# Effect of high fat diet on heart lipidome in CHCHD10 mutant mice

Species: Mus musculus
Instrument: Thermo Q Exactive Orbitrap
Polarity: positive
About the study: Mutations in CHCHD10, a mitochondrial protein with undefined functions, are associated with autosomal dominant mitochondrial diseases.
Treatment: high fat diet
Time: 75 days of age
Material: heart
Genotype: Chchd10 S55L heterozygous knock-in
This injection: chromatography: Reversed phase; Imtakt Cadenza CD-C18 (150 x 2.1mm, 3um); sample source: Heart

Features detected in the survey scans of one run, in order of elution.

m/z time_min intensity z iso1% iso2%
682.560 17.33 9.2e5 - - -
840.586 17.33 7.9e5 - - -
841.591 17.33 7.0e5 - - -
668.619 17.33 3.5e5 - - -
804.493 17.35 2.1e6 1 46 -
700.572 17.35 1.8e6 1 45 -
391.284 17.35 9.4e5 - - -
698.510 17.35 6.7e5 - - -
499.521 17.37 1.0e6 - - -
517.532 17.37 8.9e5 - - -
385.346 17.38 6.5e5 - - -
653.550 17.40 1.7e6 1 37 -
867.656 17.40 1.1e6 1 73 -
736.528 17.40 5.9e5 - - -
835.560 17.40 3.7e5 - - -
625.518 17.42 4.9e6 1 42 -
749.616 17.42 3.9e6 1 57 -
930.604 17.42 2.3e6 1 59 -
785.663 17.42 1.5e6 - - -
766.479 17.42 1.3e6 - - -
751.600 17.44 1.4e6 - - -
785.528 17.44 1.0e6 - - -
745.557 17.44 9.4e5 - - -
850.557 17.48 1.1e6 1 59 -
532.411 17.48 8.8e5 - - -
814.536 17.48 7.3e5 - - -
927.533 17.48 6.7e5 - - -
732.607 17.48 5.2e5 - - -
341.305 17.48 4.9e5 - - -
911.561 17.50 4.9e6 1 54 27
804.528 17.50 1.4e6 1 51 -
716.556 17.52 2.5e6 - - -
739.572 17.52 1.3e6 1 59 -
804.587 17.54 3.9e6 1 52 -
798.533 17.54 1.0e6 - - -
757.636 17.54 1.0e6 1 75 -
800.595 17.54 5.6e5 - - -
857.585 17.54 4.5e5 - - -
814.571 17.56 4.0e6 - - -
792.665 17.56 1.5e6 - - -
820.580 17.56 1.1e6 - - -
918.686 17.56 9.7e5 - - -
429.372 17.56 6.2e5 - - -
738.620 17.56 4.1e5 - - -
818.566 17.58 2.6e6 1 40 -
372.318 17.58 1.3e6 - - -
999.287 17.58 7.2e5 - - -
742.573 17.58 7.1e5 - - -
576.571 17.58 6.6e5 1 54 -
998.287 17.58 5.4e5 - - -
554.477 17.58 4.1e5 - - -
463.331 17.58 3.8e5 - - -
594.581 17.58 3.8e5 - - -
844.619 17.58 3.5e5 - - -
774.589 17.60 2.4e6 - - -
754.478 17.60 9.3e5 1 42 -
758.497 17.60 7.9e5 - - -
641.550 17.60 7.6e5 - - -
1191.771 17.60 6.7e5 - - -
918.606 17.60 5.3e5 - - -
762.544 17.60 4.7e5 - - -
763.546 17.60 4.0e5 - - -
575.503 17.61 3.3e6 1 40 -
864.572 17.61 9.1e5 1 53 -
388.342 17.61 8.0e5 1 27 -
586.438 17.61 5.6e5 - - -
817.642 17.61 3.9e5 - - -
848.614 17.63 4.7e5 - - -
692.558 17.65 4.2e6 1 42 10
786.482 17.67 4.5e6 1 51 17
508.282 17.67 2.2e6 - - -
385.273 17.67 2.2e6 - - -
518.493 17.67 1.7e6 1 54 -
364.260 17.67 1.4e6 - - -
749.586 17.67 8.9e5 - - -
822.566 17.67 4.6e5 - - -
849.647 17.69 3.1e6 1 52 18
637.517 17.69 2.6e5 - - -
601.519 17.71 3.2e6 1 53 -
886.630 17.71 3.2e6 1 59 17
526.293 17.71 1.8e6 1 30 -
718.572 17.73 3.5e6 1 48 12
807.636 17.73 2.1e6 1 48 -
804.552 17.73 1.4e6 1 49 -
536.504 17.73 1.1e6 1 41 -
653.549 17.73 8.9e5 - - -
805.642 17.73 8.1e5 1 56 -
843.656 17.73 7.2e5 1 35 -
509.285 17.73 7.1e5 - - -
386.277 17.73 6.8e5 - - -
531.407 17.75 2.4e6 - - -
860.541 17.75 1.4e6 - - -
774.617 17.75 1.3e6 1 68 -
773.520 17.75 8.0e5 - - -
390.276 17.75 5.0e5 - - -
800.518 17.75 4.6e5 - - -
780.491 17.77 1.1e6 - - -
812.499 17.79 2.8e6 1 58 17
633.523 17.79 1.8e6 1 49 -
875.661 17.79 1.2e6 1 58 -
